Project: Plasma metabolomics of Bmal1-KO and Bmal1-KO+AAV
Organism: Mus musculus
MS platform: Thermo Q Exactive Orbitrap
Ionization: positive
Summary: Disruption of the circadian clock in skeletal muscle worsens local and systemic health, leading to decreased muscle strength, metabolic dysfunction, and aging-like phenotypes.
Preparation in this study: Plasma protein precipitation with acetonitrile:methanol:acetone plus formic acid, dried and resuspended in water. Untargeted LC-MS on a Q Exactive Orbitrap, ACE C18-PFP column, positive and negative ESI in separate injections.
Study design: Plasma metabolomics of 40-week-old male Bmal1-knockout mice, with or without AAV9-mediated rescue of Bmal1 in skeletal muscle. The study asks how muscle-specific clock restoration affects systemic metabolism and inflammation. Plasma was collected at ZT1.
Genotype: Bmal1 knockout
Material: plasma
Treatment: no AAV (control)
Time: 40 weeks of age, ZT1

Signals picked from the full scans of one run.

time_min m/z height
0.76 191.102 3.8e5
0.76 248.999 3.2e5
0.76 408.007 3.1e5
0.76 501.029 2.3e5
0.76 264.972 2.1e5
0.76 153.091 1.9e5
0.76 113.060 1.9e5
0.76 157.122 1.8e5
0.76 73.065 1.4e5
0.76 81.034 6.2e5
0.76 184.072 4.5e5
0.76 128.017 4.1e5
0.76 249.081 3.0e5
0.76 106.050 2.7e5
0.76 149.999 2.5e5
0.76 167.106 1.7e5
0.76 145.984 1.5e5
0.76 84.081 6.1e5
0.76 328.066 4.8e5
0.76 101.071 4.6e5
0.76 129.091 2.6e5
0.76 153.127 2.2e5
0.76 123.117 1.1e5
0.77 87.044 9.3e5
0.77 167.021 8.1e5
0.77 84.045 6.1e5
0.77 143.988 5.8e5
0.77 74.061 4.7e5
0.77 288.073 4.2e5
0.77 108.011 2.7e5
0.77 168.005 2.2e5
0.77 103.076 1.2e5
0.77 204.086 9.7e5
0.77 115.039 8.8e5
0.77 106.086 5.5e5
0.77 271.081 4.8e5
0.77 115.075 3.5e5
0.77 143.106 3.3e5
0.77 121.065 2.4e5
0.77 113.023 2.4e5
0.77 91.055 2.0e5
0.77 115.112 1.3e5
0.77 125.023 1.1e5
0.77 247.059 9.0e5
0.77 91.039 8.2e5
0.77 103.039 7.5e5
0.77 117.055 6.0e5
0.77 186.077 5.7e5
0.77 221.063 5.4e5
0.77 98.984 3.0e5
0.77 88.040 2.9e5
0.77 99.081 2.6e5
0.77 117.091 2.0e5
0.77 101.023 1.9e5
0.77 202.155 1.9e5
0.77 86.060 1.7e5
0.77 133.049 1.1e5
0.77 81.034 9.6e5
0.77 289.091 9.4e5
0.77 124.087 5.9e5
0.77 206.060 5.6e5
0.77 406.077 3.9e5
0.77 73.029 3.4e5
0.77 83.061 3.3e5
0.77 221.152 3.0e5
0.77 290.076 2.5e5
0.77 183.085 2.1e5
0.77 342.139 2.0e5
0.77 71.050 2.0e5
0.77 129.054 1.6e5
0.78 168.065 5.6e5
0.78 155.011 4.5e5
0.78 215.042 2.3e5
0.78 323.009 2.1e5
0.78 83.022 5.5e5
0.78 119.034 5.0e5
0.78 413.083 1.9e5
0.78 154.047 9.0e5
0.78 248.999 2.8e5
0.78 429.057 2.4e5
0.78 159.137 1.9e5
0.78 142.869 1.7e5
0.79 390.104 8.7e5
0.79 142.047 5.8e5
0.79 131.081 3.3e5
0.79 201.985 3.1e5
0.79 229.049 4.8e5
0.79 214.153 3.6e5
0.79 195.109 3.2e5
0.79 306.957 2.2e5
0.79 409.111 2.1e5
0.79 264.972 2.1e5
0.79 233.062 1.9e5
0.79 142.948 1.8e5
0.79 111.044 1.4e5
0.79 436.882 1.3e5
0.79 441.073 7.9e5
0.79 262.013 6.9e5
0.79 254.824 6.3e5
0.79 175.058 5.6e5
0.79 322.962 3.3e5
0.79 186.943 3.1e5
0.79 361.121 2.9e5
0.79 197.031 2.9e5
0.79 217.107 2.9e5
0.79 219.110 2.7e5
0.79 443.071 2.5e5
0.79 338.937 2.2e5
0.79 164.029 2.0e5
0.79 264.010 2.0e5
0.79 484.114 2.0e5
0.79 261.922 1.2e5
0.80 376.928 8.3e5
0.80 228.812 8.2e5
0.80 336.940 8.2e5
0.80 286.770 7.9e5
0.80 392.901 6.6e5
0.80 200.858 5.5e5
0.80 394.899 5.4e5
0.80 122.069 5.3e5
0.80 468.139 4.9e5
0.80 116.891 4.8e5
0.80 330.752 4.8e5
0.80 132.102 3.9e5
0.80 510.815 3.7e5
0.80 499.031 3.6e5
0.80 380.921 3.3e5
0.80 170.970 3.0e5
0.80 501.030 2.4e5
0.80 494.841 2.4e5
0.80 362.700 2.2e5
0.80 402.687 2.1e5
0.80 292.762 2.0e5
0.80 364.698 1.8e5
0.80 512.812 1.8e5
0.80 522.598 1.7e5
0.80 466.638 1.7e5
0.80 180.003 1.7e5
0.80 299.171 1.6e5
0.80 496.838 1.6e5
0.80 351.031 1.5e5
0.80 288.768 9.6e5
0.80 138.906 9.5e5
0.80 148.060 9.1e5
0.80 270.796 8.9e5
0.80 378.924 7.9e5
0.80 230.809 7.8e5
0.80 256.820 7.5e5
0.80 216.833 6.9e5
0.80 244.079 6.4e5
0.80 290.764 6.2e5
0.80 274.791 6.0e5
0.80 404.684 4.3e5
0.80 388.710 3.9e5
0.80 406.682 3.8e5
0.80 174.848 3.7e5
0.80 340.047 3.5e5
0.80 258.816 3.4e5
0.80 232.806 3.4e5
0.80 302.745 2.7e5
0.80 158.875 2.4e5
0.80 464.640 2.4e5
0.80 396.894 2.0e5
0.80 246.784 2.0e5
0.80 508.817 1.8e5
0.80 492.843 1.7e5
0.80 316.776 1.6e5
0.80 100.917 1.4e5
0.80 514.808 1.4e5
0.80 418.660 1.4e5
0.80 158.921 1.2e5
0.80 452.857 1.1e5
0.80 140.903 6.2e5
0.80 199.068 5.1e5
0.80 354.024 5.0e5
0.80 346.726 4.4e5
0.80 390.708 3.6e5
0.80 304.742 3.4e5
0.80 348.723 2.9e5
0.80 103.087 2.8e5
0.80 123.941 2.8e5
0.80 328.754 2.6e5
0.80 420.659 2.6e5
0.80 344.728 2.6e5
0.80 170.042 2.6e5
0.80 422.655 2.6e5
0.80 396.008 2.6e5
0.80 306.740 2.4e5
0.80 408.679 2.3e5
0.80 386.713 2.2e5
0.80 448.666 2.1e5
0.80 314.777 2.1e5
0.80 140.980 2.1e5
0.80 186.827 2.0e5
0.80 102.092 1.7e5
0.80 462.644 1.7e5
0.80 276.788 1.7e5
0.80 237.024 1.7e5
0.80 350.916 1.6e5
0.80 352.914 1.5e5
0.80 350.720 1.5e5
0.80 469.941 1.5e5
0.80 192.024 1.5e5
0.80 188.825 1.4e5
0.80 210.967 1.4e5
0.80 478.617 1.4e5
0.80 526.788 1.4e5
0.80 312.782 1.3e5
0.80 217.155 1.3e5
0.80 372.735 1.2e5
0.80 528.786 1.1e5
0.80 538.572 1.0e5
0.81 122.027 7.6e5
0.81 187.144 4.9e5
0.81 332.748 3.4e5
0.81 356.021 2.7e5
0.81 303.085 2.3e5
0.81 221.051 2.2e5
0.81 228.066 1.7e5
0.81 411.981 1.7e5
0.81 480.615 1.6e5
0.81 398.005 1.6e5
0.81 144.009 1.5e5
0.81 446.669 1.5e5
0.81 220.995 1.4e5
0.81 424.653 1.4e5
0.81 453.966 1.2e5
0.81 455.964 1.2e5
0.81 107.967 1.9e5
0.81 537.193 1.8e5
0.81 244.785 1.6e5
0.81 183.109 1.5e5
0.81 239.858 1.2e5
0.81 344.958 1.2e5
0.81 120.102 8.3e5
0.81 126.052 3.7e5
0.81 287.014 3.0e5
0.81 122.924 2.7e5
0.81 84.019 1.7e5
0.81 181.898 1.4e5
0.81 240.837 1.4e5
0.81 413.980 1.2e5
0.81 217.067 1.2e5
0.82 98.996 8.0e5
0.82 249.045 4.9e5
0.82 271.039 4.7e5
0.82 222.867 4.3e5
0.82 143.054 4.0e5
0.82 260.052 3.4e5
0.82 293.998 2.7e5
0.82 104.992 2.7e5
0.82 165.013 2.3e5
0.82 216.921 2.3e5
0.82 106.951 2.1e5
0.82 328.999 1.5e5
0.82 118.972 1.2e5
0.82 282.822 1.2e5
0.82 189.046 1.1e5
0.82 209.125 1.0e5
0.82 204.009 7.9e5
0.82 236.079 5.9e5
0.82 150.112 5.5e5
0.82 208.890 2.5e5
0.82 238.841 2.1e5
0.82 252.015 1.8e5
0.82 225.990 1.7e5
0.82 135.003 1.7e5
0.82 353.954 1.1e5
0.82 148.935 1.1e5
0.82 204.170 1.1e5
0.82 118.061 8.8e5
0.82 232.897 2.5e5
0.82 217.011 2.0e5
0.82 199.048 1.9e5
0.82 246.180 1.5e5
0.83 90.977 5.3e5
0.83 243.037 4.8e5
0.83 206.893 3.3e5
0.83 265.020 2.9e5
0.83 278.024 2.6e5
0.83 210.016 2.3e5
0.83 181.007 2.0e5
0.83 189.134 1.9e5
0.83 196.982 1.5e5
0.83 351.956 1.5e5
0.83 335.983 1.3e5
0.83 143.031 1.2e5
0.83 255.106 1.2e5
0.83 160.964 1.0e5
0.83 216.170 2.8e5
0.83 143.118 2.7e5
0.83 287.000 1.5e5
0.83 185.041 1.5e5
0.83 88.076 1.2e5
0.83 130.086 7.8e5
0.83 189.073 4.7e5
0.83 113.071 1.5e5
0.83 320.130 1.4e5
0.83 177.007 1.2e5
0.84 201.037 4.7e5
0.84 146.081 4.2e5
0.84 90.092 1.6e5
0.84 192.979 2.1e5
0.84 131.010 2.0e5
0.84 157.083 1.5e5
0.84 218.186 1.5e5
0.84 141.090 1.1e5
0.84 178.017 1.0e5
0.84 188.175 5.2e5
0.84 381.078 1.2e5
0.85 365.104 2.3e5
0.85 441.036 1.6e5
0.85 334.905 8.8e5
0.85 318.931 7.6e5
0.85 145.097 7.0e5
0.85 336.902 6.1e5
0.85 134.081 4.5e5
0.85 234.962 4.2e5
0.85 217.055 2.9e5
0.85 294.918 2.5e5
0.85 392.864 2.4e5
0.85 394.861 2.0e5
0.85 189.015 1.5e5
0.85 270.939 1.2e5
0.85 397.080 1.2e5
0.85 254.965 7.1e5
0.85 320.928 5.6e5
0.85 262.970 4.8e5
0.85 240.988 4.3e5
0.85 211.047 2.7e5
0.85 361.058 2.5e5
0.85 352.876 2.2e5
0.85 182.029 2.0e5
0.85 378.887 1.6e5
0.85 397.035 1.4e5
0.85 160.048 1.4e5
0.85 488.795 1.3e5
0.85 372.879 1.3e5
0.85 338.900 1.3e5
0.85 354.908 1.2e5
0.85 186.076 1.1e5
0.86 383.040 4.0e5
0.86 183.073 2.9e5
0.86 361.095 2.9e5
0.86 350.879 2.7e5
0.86 233.029 2.6e5
0.86 399.013 2.1e5
0.86 376.890 1.6e5
0.86 339.076 1.1e5
0.86 292.920 4.3e5
0.86 131.056 2.2e5
0.86 370.882 1.3e5
0.86 356.905 1.1e5
0.86 119.083 5.5e5
0.86 263.016 4.6e5
0.86 241.078 1.8e5
0.86 113.032 1.5e5
0.86 410.834 1.1e5
0.87 177.159 1.9e5
0.87 204.086 1.4e5
0.87 160.096 1.2e5
0.87 162.076 6.7e5
0.87 103.076 1.0e5
0.87 85.029 9.2e5
0.88 351.125 2.7e5
0.88 205.029 1.8e5
0.88 255.045 1.1e5
0.88 165.075 4.4e5
0.88 215.016 3.2e5
0.88 182.102 2.9e5
0.88 206.045 2.0e5
0.88 327.128 1.2e5
0.88 99.044 8.2e5
0.88 143.154 6.4e5
0.88 277.089 5.7e5
0.88 285.069 2.7e5
0.88 222.019 1.6e5
0.88 131.533 1.3e5
0.88 184.064 1.2e5
0.88 328.755 1.1e5
0.88 245.016 4.3e5
0.88 111.044 3.1e5
0.88 81.034 2.6e5
0.88 150.997 2.6e5
0.88 156.026 1.9e5
0.88 147.065 1.8e5
0.88 191.102 1.7e5
0.88 265.000 1.5e5
0.88 83.050 1.4e5
0.89 182.048 1.8e5
0.89 166.971 1.1e5
0.89 105.104 5.0e5
0.89 117.102 3.0e5
0.89 204.035 1.6e5
0.89 91.039 1.1e5
0.89 301.042 1.1e5
0.89 293.062 3.9e5
0.89 231.010 2.4e5
0.89 325.112 1.7e5
0.90 133.049 2.4e5
